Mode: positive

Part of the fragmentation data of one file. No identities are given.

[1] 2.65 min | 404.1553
404.156 (1.000)

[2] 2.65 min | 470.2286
470.229 (1.000)

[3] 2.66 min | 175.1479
175.148 (1.000)

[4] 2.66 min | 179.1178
179.117 (1.000)

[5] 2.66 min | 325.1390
325.139 (1.000)

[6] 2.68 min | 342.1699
342.169 (1.000)

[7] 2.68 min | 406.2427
406.242 (1.000)

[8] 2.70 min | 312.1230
312.123 (1.000)

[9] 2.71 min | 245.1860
245.186 (1.000)

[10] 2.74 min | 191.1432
191.143 (1.000)

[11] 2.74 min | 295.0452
295.045 (1.000)

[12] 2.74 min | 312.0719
312.072 (1.000)

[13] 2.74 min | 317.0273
317.027 (1.000)

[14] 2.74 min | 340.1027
340.103 (1.000)

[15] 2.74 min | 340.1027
88.880 (1.000)
59.084 (0.864)
56.055 (0.832)

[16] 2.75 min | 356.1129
356.113 (1.000)

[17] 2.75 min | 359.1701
359.170 (1.000)
358.164 (0.102)

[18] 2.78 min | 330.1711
330.172 (1.000)

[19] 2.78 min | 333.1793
333.181 (1.000)
302.139 (0.058)
300.283 (0.038)
270.114 (0.036)
195.112 (0.265)
194.109 (0.400)
193.107 (0.365)
192.103 (0.144)
178.085 (0.038)
177.082 (0.048)
176.080 (0.051)
145.057 (0.054)
139.065 (0.084)
138.064 (0.073)

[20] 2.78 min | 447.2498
447.251 (1.000)

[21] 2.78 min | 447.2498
330.172 (0.041)
192.103 (0.042)
118.087 (1.000)

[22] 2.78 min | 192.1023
192.103 (1.000)

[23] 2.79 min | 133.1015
133.102 (1.000)

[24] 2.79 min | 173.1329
173.133 (1.000)

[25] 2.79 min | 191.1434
191.143 (1.000)

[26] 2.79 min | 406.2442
406.244 (1.000)

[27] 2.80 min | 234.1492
234.149 (1.000)

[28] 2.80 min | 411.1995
411.200 (1.000)

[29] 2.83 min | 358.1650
358.165 (1.000)

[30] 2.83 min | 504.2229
504.223 (1.000)
503.217 (0.031)

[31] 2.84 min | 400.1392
400.139 (1.000)

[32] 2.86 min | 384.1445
384.144 (1.000)

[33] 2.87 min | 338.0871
338.087 (1.000)

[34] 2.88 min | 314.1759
314.176 (1.000)

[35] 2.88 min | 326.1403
326.140 (1.000)

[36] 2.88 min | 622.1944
622.194 (1.000)

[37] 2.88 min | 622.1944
622.194 (0.642)
506.185 (0.142)
460.179 (0.061)
178.087 (1.000)
163.064 (0.063)
151.076 (0.108)

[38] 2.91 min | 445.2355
445.237 (1.000)

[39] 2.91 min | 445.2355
118.087 (1.000)

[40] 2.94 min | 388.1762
388.176 (1.000)

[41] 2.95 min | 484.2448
484.245 (1.000)

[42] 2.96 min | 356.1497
356.150 (1.000)

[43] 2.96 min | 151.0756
151.076 (1.000)

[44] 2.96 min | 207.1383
207.138 (1.000)

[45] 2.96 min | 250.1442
250.144 (1.000)

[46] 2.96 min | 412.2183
412.218 (1.000)

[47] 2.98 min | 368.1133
368.113 (1.000)

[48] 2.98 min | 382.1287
382.129 (1.000)

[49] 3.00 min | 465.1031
465.103 (1.000)

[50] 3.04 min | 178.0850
178.085 (0.301)
172.133 (0.061)
170.096 (0.058)
165.054 (0.268)
163.062 (0.061)
158.961 (0.094)
148.047 (0.098)
147.044 (1.000)
141.959 (0.113)

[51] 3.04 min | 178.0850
178.086 (1.000)
163.063 (0.151)
151.076 (0.008)
119.049 (0.012)
88.022 (0.008)

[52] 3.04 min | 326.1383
326.138 (1.000)

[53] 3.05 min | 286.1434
286.144 (1.000)

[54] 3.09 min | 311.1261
311.127 (0.308)
304.053 (0.179)
303.049 (1.000)
301.034 (0.145)
286.144 (0.386)
279.099 (0.221)
190.085 (0.348)

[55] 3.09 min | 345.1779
345.178 (1.000)
314.136 (0.356)
299.113 (0.161)
283.117 (0.122)
282.110 (0.620)
281.108 (0.172)
280.104 (0.110)
268.094 (0.066)
267.086 (0.204)
266.085 (0.089)
254.116 (0.056)
251.092 (0.132)
250.088 (0.095)
249.086 (0.073)

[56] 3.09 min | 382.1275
382.127 (1.000)

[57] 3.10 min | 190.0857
190.086 (1.000)

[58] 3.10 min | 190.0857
190.086 (1.000)
175.062 (0.010)
161.059 (0.006)
72.956 (0.007)
72.953 (0.007)

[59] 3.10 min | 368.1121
368.112 (1.000)

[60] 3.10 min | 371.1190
371.121 (1.000)
353.120 (0.042)
322.068 (0.051)
310.068 (0.422)
309.066 (0.128)
308.063 (0.063)
280.057 (0.141)
279.055 (0.045)
278.053 (0.043)
252.063 (0.048)
251.060 (0.037)
192.092 (0.049)
191.089 (0.066)
190.086 (0.048)

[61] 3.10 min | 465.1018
465.102 (1.000)

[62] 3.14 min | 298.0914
298.092 (1.000)

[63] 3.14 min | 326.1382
326.138 (1.000)

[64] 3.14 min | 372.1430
372.143 (1.000)

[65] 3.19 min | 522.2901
522.290 (1.000)

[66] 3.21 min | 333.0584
333.058 (1.000)

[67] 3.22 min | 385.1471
385.146 (0.231)
384.143 (1.000)

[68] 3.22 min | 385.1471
385.147 (1.000)
322.079 (0.021)
304.069 (0.092)
264.074 (0.024)
59.069 (0.083)
58.066 (0.506)

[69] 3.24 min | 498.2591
498.259 (1.000)

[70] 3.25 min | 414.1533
414.153 (1.000)

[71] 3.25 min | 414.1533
414.154 (1.000)
396.146 (0.021)
337.070 (0.072)
319.060 (0.147)
309.075 (0.072)
307.060 (0.025)
293.081 (0.026)
289.048 (0.078)
279.064 (0.031)
261.054 (0.069)
207.029 (0.026)
203.094 (0.018)
177.018 (0.022)
58.066 (0.337)

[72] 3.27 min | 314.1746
314.175 (1.000)

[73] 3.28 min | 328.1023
328.102 (1.000)

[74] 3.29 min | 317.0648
317.065 (1.000)

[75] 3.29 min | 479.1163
479.117 (1.000)

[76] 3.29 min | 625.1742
625.174 (1.000)

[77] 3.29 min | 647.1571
647.156 (1.000)

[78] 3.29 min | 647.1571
647.154 (1.000)
452.129 (0.080)
338.038 (0.133)
331.098 (0.314)
74.964 (0.077)
72.005 (0.070)

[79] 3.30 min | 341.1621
341.162 (1.000)

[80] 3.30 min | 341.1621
341.159 (1.000)
326.136 (0.385)
310.117 (0.461)
309.109 (0.201)
295.095 (0.458)
292.108 (0.459)
285.009 (0.173)
283.096 (0.286)
281.116 (0.152)
279.101 (0.318)
277.085 (0.360)
235.075 (0.411)
221.095 (0.216)
73.047 (0.181)

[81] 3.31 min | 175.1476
175.147 (1.000)

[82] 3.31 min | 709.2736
709.273 (1.000)

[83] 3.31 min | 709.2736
368.111 (0.110)
342.169 (1.000)
311.127 (0.369)
296.103 (0.242)
281.079 (0.044)
280.108 (0.312)
178.086 (0.103)

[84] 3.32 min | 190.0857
190.085 (1.000)

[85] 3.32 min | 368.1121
368.112 (1.000)

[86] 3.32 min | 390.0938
390.094 (1.000)

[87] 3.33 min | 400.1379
400.138 (1.000)

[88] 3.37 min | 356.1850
356.185 (1.000)

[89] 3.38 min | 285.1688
285.169 (1.000)

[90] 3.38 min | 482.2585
482.259 (1.000)

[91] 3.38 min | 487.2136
487.214 (1.000)
